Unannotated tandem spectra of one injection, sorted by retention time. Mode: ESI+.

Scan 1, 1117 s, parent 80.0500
x=52.019 y=66
x=53.003 y=74
x=53.022 y=77
x=53.027 y=93
x=53.039 y=107
x=54.034 y=54
x=80.050 y=1000

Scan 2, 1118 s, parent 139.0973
x=55.055 y=150
x=56.050 y=211
x=70.066 y=200
x=72.081 y=129
x=80.050 y=122
x=81.045 y=162
x=95.061 y=126
x=96.081 y=108
x=97.064 y=104
x=97.076 y=316
x=98.072 y=153
x=107.061 y=85
x=112.087 y=126
x=113.964 y=83
x=122.071 y=433
x=122.079 y=95
x=122.097 y=84
x=139.098 y=1000

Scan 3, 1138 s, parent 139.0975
x=54.034 y=114
x=55.055 y=131
x=56.050 y=203
x=69.045 y=118
x=70.066 y=229
x=72.081 y=182
x=80.050 y=161
x=81.045 y=173
x=95.061 y=221
x=96.081 y=123
x=97.064 y=150
x=97.076 y=386
x=98.072 y=179
x=98.080 y=108
x=112.087 y=144
x=122.071 y=497
x=122.079 y=115
x=139.098 y=1000

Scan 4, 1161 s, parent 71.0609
x=54.034 y=118
x=56.050 y=24
x=71.061 y=1000

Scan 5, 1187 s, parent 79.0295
x=52.019 y=1000
x=53.003 y=40
x=79.030 y=102

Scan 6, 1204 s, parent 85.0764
x=56.050 y=23
x=57.045 y=14
x=58.066 y=183
x=68.050 y=200
x=85.076 y=1000

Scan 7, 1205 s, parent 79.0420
x=52.019 y=1000
x=53.003 y=35
x=66.034 y=22
x=79.042 y=166

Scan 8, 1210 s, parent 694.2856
x=183.092 y=178
x=195.092 y=170
x=209.107 y=221
x=221.107 y=196
x=403.154 y=177
x=417.169 y=224
x=419.186 y=162
x=447.181 y=377
x=461.196 y=204
x=475.212 y=361
x=503.206 y=178
x=535.233 y=340
x=563.265 y=443
x=579.260 y=255
x=595.255 y=172
x=608.293 y=200
x=609.270 y=208
x=622.278 y=1000

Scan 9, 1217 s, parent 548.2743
x=388.163 y=79
x=402.179 y=85
x=403.188 y=61
x=404.195 y=93
x=416.159 y=38
x=416.194 y=57
x=417.203 y=54
x=418.210 y=83
x=419.218 y=36
x=430.175 y=37
x=431.183 y=59
x=432.190 y=85
x=434.241 y=68
x=446.205 y=129
x=460.222 y=45
x=461.229 y=88
x=462.236 y=143
x=548.273 y=1000

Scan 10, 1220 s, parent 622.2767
x=389.175 y=167
x=403.154 y=194
x=417.170 y=230
x=431.186 y=141
x=445.166 y=146
x=447.181 y=320
x=447.217 y=174
x=461.196 y=338
x=475.212 y=709
x=476.220 y=222
x=477.228 y=159
x=503.207 y=320
x=535.234 y=585
x=547.233 y=142
x=562.255 y=188
x=563.265 y=1000
x=607.254 y=202
x=622.278 y=696

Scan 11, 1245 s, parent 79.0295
x=52.019 y=1000
x=53.003 y=39
x=66.034 y=21
x=79.030 y=104

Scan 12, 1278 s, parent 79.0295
x=52.019 y=1000
x=53.003 y=37
x=66.034 y=25
x=79.030 y=107

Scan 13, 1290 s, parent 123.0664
x=54.035 y=117
x=55.030 y=78
x=67.030 y=26
x=68.050 y=58
x=69.045 y=33
x=69.053 y=32
x=80.050 y=45
x=81.045 y=199
x=82.053 y=1000
x=83.048 y=27
x=83.056 y=36
x=83.073 y=30
x=95.061 y=79
x=96.056 y=104
x=96.064 y=72
x=96.081 y=31
x=106.065 y=50
x=123.067 y=529

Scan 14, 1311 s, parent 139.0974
x=55.055 y=135
x=56.050 y=240
x=56.943 y=139
x=69.045 y=97
x=70.066 y=224
x=72.081 y=156
x=72.938 y=116
x=80.050 y=148
x=81.045 y=219
x=95.061 y=145
x=96.081 y=100
x=97.076 y=348
x=98.072 y=140
x=111.092 y=94
x=112.087 y=117
x=113.964 y=105
x=122.071 y=532
x=139.098 y=1000

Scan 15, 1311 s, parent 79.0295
x=52.019 y=1000
x=53.003 y=41
x=79.030 y=109

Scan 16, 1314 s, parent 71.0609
x=51.956 y=5
x=54.034 y=136
x=56.050 y=21
x=71.061 y=1000

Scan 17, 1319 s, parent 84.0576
x=56.050 y=717
x=57.053 y=1000
x=67.030 y=49
x=84.056 y=512

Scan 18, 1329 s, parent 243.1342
x=57.935 y=711
x=73.930 y=364
x=98.962 y=66
x=101.950 y=313
x=114.956 y=1000
x=116.002 y=57
x=116.972 y=145
x=119.961 y=146
x=132.967 y=575
x=137.971 y=90
x=155.983 y=109
x=160.949 y=56
x=160.987 y=54
x=178.960 y=971
x=178.997 y=215
x=196.970 y=58
x=201.975 y=305
x=202.013 y=72

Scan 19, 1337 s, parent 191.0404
x=71.930 y=134
x=72.938 y=449
x=80.946 y=152
x=105.963 y=150
x=113.964 y=763
x=116.966 y=217
x=122.019 y=140
x=122.969 y=150
x=130.966 y=129
x=131.974 y=225
x=138.034 y=199
x=139.982 y=138
x=140.030 y=1000
x=148.977 y=128
x=149.956 y=134
x=150.014 y=203
x=167.977 y=141
x=168.025 y=609

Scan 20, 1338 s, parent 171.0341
x=60.987 y=149
x=68.953 y=82
x=72.045 y=79
x=78.998 y=344
x=88.953 y=55
x=89.071 y=43
x=97.008 y=1000
x=102.013 y=36
x=120.024 y=327
x=130.008 y=319
x=148.018 y=483
x=171.034 y=36

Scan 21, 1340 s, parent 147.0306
x=60.987 y=177
x=64.928 y=78
x=78.998 y=107
x=97.008 y=102
x=122.019 y=40
x=123.964 y=85
x=124.015 y=1000
x=142.025 y=42
x=147.031 y=104

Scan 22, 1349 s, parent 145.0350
x=60.987 y=316
x=62.930 y=31
x=62.983 y=22
x=78.998 y=173
x=97.008 y=72
x=104.009 y=83
x=121.966 y=44
x=122.019 y=1000
x=145.035 y=28

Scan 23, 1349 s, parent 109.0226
x=67.055 y=20
x=68.050 y=24
x=70.942 y=159
x=74.998 y=37
x=77.002 y=627
x=82.066 y=21
x=86.007 y=1000
x=88.953 y=68
x=106.963 y=30

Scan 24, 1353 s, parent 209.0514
x=56.965 y=78
x=84.960 y=1000
x=85.963 y=109
x=85.973 y=71
x=102.971 y=159
x=103.983 y=199
x=121.994 y=734
x=125.986 y=54
x=126.999 y=40
x=140.004 y=265
x=143.997 y=94
x=145.009 y=827
x=163.020 y=315
x=168.025 y=110
x=174.985 y=32
x=175.984 y=48
x=185.969 y=38
x=203.938 y=52

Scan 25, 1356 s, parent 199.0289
x=60.987 y=39
x=63.003 y=33
x=74.097 y=115
x=78.998 y=398
x=97.008 y=811
x=100.076 y=30
x=106.992 y=438
x=120.024 y=49
x=125.003 y=1000
x=130.008 y=40
x=148.018 y=68
x=158.003 y=394
x=176.013 y=198

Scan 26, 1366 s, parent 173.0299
x=60.987 y=117
x=78.998 y=108
x=80.993 y=141
x=90.904 y=65
x=97.008 y=65
x=99.004 y=447
x=104.009 y=81
x=122.019 y=1000
x=131.930 y=26
x=132.004 y=242
x=145.035 y=23
x=149.940 y=26
x=150.014 y=855
x=173.030 y=28

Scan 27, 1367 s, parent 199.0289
x=60.987 y=52
x=63.003 y=39
x=72.045 y=27
x=74.097 y=185
x=78.998 y=363
x=84.960 y=24
x=97.008 y=864
x=100.076 y=48
x=106.992 y=445
x=120.024 y=40
x=125.003 y=1000
x=130.008 y=44
x=148.018 y=63
x=158.003 y=363
x=176.013 y=210

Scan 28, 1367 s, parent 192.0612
x=64.928 y=24
x=68.943 y=64
x=68.953 y=37
x=68.983 y=161
x=72.938 y=30
x=82.014 y=130
x=86.993 y=305
x=100.025 y=383
x=105.004 y=335
x=110.009 y=107
x=118.035 y=109
x=123.014 y=45
x=123.040 y=27
x=123.964 y=57
x=128.019 y=1000
x=146.030 y=172
x=151.029 y=22
x=151.035 y=109

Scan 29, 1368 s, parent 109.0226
x=67.055 y=21
x=70.942 y=177
x=74.998 y=23
x=77.002 y=501
x=86.007 y=1000
x=88.953 y=67
x=106.963 y=33

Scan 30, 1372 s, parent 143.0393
x=57.034 y=22
x=60.958 y=46
x=60.987 y=268
x=78.998 y=362
x=97.008 y=631
x=97.029 y=32
x=97.079 y=29
x=101.071 y=98
x=102.013 y=113
x=105.098 y=22
x=118.968 y=31
x=118.971 y=22
x=120.024 y=1000
x=125.024 y=33
x=138.034 y=48
x=138.886 y=22

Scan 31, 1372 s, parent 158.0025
x=56.050 y=25
x=56.965 y=31
x=60.987 y=41
x=63.003 y=23
x=69.070 y=25
x=70.066 y=24
x=78.998 y=301
x=86.097 y=22
x=97.008 y=1000
x=106.992 y=260
x=112.112 y=53
x=120.024 y=36
x=125.003 y=799
x=130.008 y=31
x=148.018 y=46
x=158.003 y=25

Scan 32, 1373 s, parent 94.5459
x=51.017 y=29
x=59.999 y=21
x=60.022 y=69
x=62.024 y=243
x=63.023 y=131
x=71.030 y=1000
x=72.028 y=474
x=74.033 y=65
x=80.035 y=30
x=82.014 y=53
x=83.015 y=48
x=83.038 y=97
x=83.040 y=25

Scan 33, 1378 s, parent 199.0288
x=55.055 y=33
x=60.987 y=38
x=63.003 y=26
x=72.045 y=30
x=74.097 y=216
x=78.998 y=314
x=83.086 y=24
x=84.960 y=25
x=97.008 y=823
x=100.076 y=49
x=106.992 y=382
x=120.024 y=26
x=125.003 y=1000
x=130.008 y=32
x=148.018 y=60
x=158.003 y=388
x=175.984 y=21
x=176.013 y=205

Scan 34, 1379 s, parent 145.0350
x=60.987 y=274
x=78.998 y=214
x=80.993 y=30
x=97.008 y=130
x=99.004 y=23
x=104.009 y=46
x=121.966 y=28
x=122.019 y=1000
x=145.035 y=30

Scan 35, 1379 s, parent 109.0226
x=65.993 y=21
x=67.055 y=33
x=68.050 y=27
x=70.942 y=155
x=74.998 y=28
x=77.002 y=521
x=86.007 y=1000
x=88.953 y=55
x=95.012 y=28
x=106.963 y=40

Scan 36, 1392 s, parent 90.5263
x=50.704 y=53
x=51.689 y=55
x=56.142 y=61
x=56.965 y=1000
x=58.505 y=140
x=67.510 y=315
x=79.019 y=90

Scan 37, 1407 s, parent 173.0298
x=60.987 y=68
x=71.930 y=20
x=72.938 y=34
x=78.998 y=95
x=80.993 y=67
x=90.904 y=162
x=97.008 y=147
x=99.004 y=505
x=104.009 y=42
x=122.019 y=1000
x=131.930 y=37
x=131.974 y=26
x=132.004 y=172
x=149.940 y=94
x=150.014 y=828

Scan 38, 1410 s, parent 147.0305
x=55.055 y=24
x=56.058 y=48
x=60.987 y=96
x=61.011 y=22
x=64.928 y=58
x=78.998 y=145
x=91.055 y=22
x=97.008 y=241
x=99.004 y=41
x=120.056 y=37
x=122.019 y=50
x=123.964 y=51
x=124.015 y=1000
x=142.025 y=113
x=147.031 y=42

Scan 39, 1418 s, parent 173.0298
x=60.987 y=70
x=72.938 y=38
x=78.998 y=82
x=80.993 y=61
x=90.904 y=204
x=97.008 y=154
x=99.004 y=490
x=104.009 y=39
x=122.019 y=1000
x=131.930 y=40
x=131.974 y=45
x=132.004 y=190
x=149.940 y=119
x=149.984 y=22
x=150.014 y=859

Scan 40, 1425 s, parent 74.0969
x=56.050 y=1000
x=57.034 y=157
x=57.071 y=23
x=58.066 y=24
x=74.097 y=997

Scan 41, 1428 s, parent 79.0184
x=55.040 y=21
x=56.965 y=1000
x=58.505 y=118
x=58.721 y=21
x=63.998 y=77
x=64.274 y=27
x=64.588 y=23
x=67.510 y=238
x=75.210 y=25
x=76.516 y=44
x=79.022 y=106

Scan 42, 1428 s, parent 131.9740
x=56.965 y=45
x=60.987 y=116
x=61.011 y=224
x=68.050 y=27
x=72.938 y=33
x=78.998 y=192
x=80.993 y=49
x=86.097 y=29
x=90.904 y=43
x=94.037 y=24
x=97.008 y=342
x=99.004 y=747
x=122.019 y=1000

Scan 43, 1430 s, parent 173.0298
x=56.965 y=21
x=60.987 y=76
x=72.938 y=42
x=78.998 y=101
x=80.993 y=58
x=90.904 y=266
x=97.008 y=147
x=99.004 y=491
x=104.009 y=31
x=108.914 y=20
x=122.019 y=1000
x=131.930 y=59
x=131.974 y=38
x=132.004 y=184
x=149.940 y=130
x=149.985 y=23
x=150.014 y=795

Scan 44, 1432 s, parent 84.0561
x=56.050 y=622
x=57.053 y=16
x=67.030 y=20
x=67.055 y=17
x=84.056 y=1000

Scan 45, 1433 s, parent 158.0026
x=54.948 y=58
x=56.965 y=36
x=60.987 y=52
x=63.003 y=38
x=70.066 y=25
x=70.942 y=55
x=78.998 y=369
x=88.953 y=25
x=97.008 y=1000
x=106.992 y=279
x=111.968 y=81
x=125.003 y=776
x=129.979 y=49
x=158.003 y=22

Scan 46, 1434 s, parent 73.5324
x=51.497 y=40
x=51.827 y=43
x=52.474 y=41
x=55.055 y=58
x=56.050 y=1000
x=56.058 y=227
x=56.205 y=39
x=57.034 y=103
x=58.057 y=47
x=58.061 y=48
x=66.057 y=41
x=71.030 y=184

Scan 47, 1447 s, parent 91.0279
x=56.965 y=1000
x=58.961 y=30
x=59.007 y=32
x=65.039 y=41
x=68.012 y=99
x=72.938 y=46
x=73.040 y=30
x=74.048 y=48
x=79.018 y=43

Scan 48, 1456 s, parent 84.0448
x=56.050 y=211
x=84.045 y=1000

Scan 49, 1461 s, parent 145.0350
x=60.987 y=98
x=62.930 y=33
x=75.027 y=46
x=78.998 y=173
x=93.037 y=79
x=97.008 y=347
x=99.004 y=37
x=104.009 y=30
x=121.966 y=55
x=122.019 y=1000

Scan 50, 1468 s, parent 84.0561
x=56.050 y=483
x=67.055 y=14
x=84.056 y=1000

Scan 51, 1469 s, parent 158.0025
x=54.948 y=121
x=56.965 y=35
x=60.987 y=41
x=63.003 y=31
x=67.055 y=20
x=70.066 y=33
x=70.942 y=117
x=74.024 y=20
x=78.998 y=278
x=88.953 y=46
x=97.008 y=1000
x=106.992 y=270
x=111.969 y=249
x=112.076 y=24
x=125.003 y=760
x=129.979 y=103
x=139.963 y=20
x=158.003 y=23

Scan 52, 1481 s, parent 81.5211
x=53.957 y=62
x=56.965 y=1000
x=63.080 y=62

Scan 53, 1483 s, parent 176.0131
x=56.965 y=22
x=60.987 y=68
x=63.003 y=50
x=69.071 y=21
x=78.998 y=418
x=81.001 y=70
x=84.960 y=37
x=88.953 y=31
x=96.081 y=32
x=97.008 y=916
x=106.992 y=338
x=120.024 y=23
x=122.019 y=62
x=125.003 y=1000
x=130.017 y=27
x=148.019 y=22
x=158.003 y=232
x=176.013 y=132

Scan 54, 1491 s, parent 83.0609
x=51.046 y=59
x=56.050 y=102
x=63.888 y=59
x=83.061 y=1000

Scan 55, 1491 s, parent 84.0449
x=53.003 y=8
x=56.050 y=236
x=67.055 y=7
x=84.045 y=1000

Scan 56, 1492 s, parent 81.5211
x=56.965 y=1000
x=58.046 y=54
x=69.934 y=45
x=79.055 y=108

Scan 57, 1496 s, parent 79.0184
x=56.965 y=1000
x=58.505 y=100
x=63.998 y=22
x=67.510 y=261
x=76.516 y=36
x=79.018 y=33
x=79.022 y=31

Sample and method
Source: Arabidopsis thaliana
Instrument: Q Exactive
Run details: genotype: sulfotransferase 2a mutant; material: leaves; time: 6 h after wounding; method: C18 reverse phase, positive ESI, Q Exactive; setting: far-red enriched light; extract: methanol-water (1:1); treatment: wounding
Title: Athaliana WT mutant 0-6h positive mode
MassIVE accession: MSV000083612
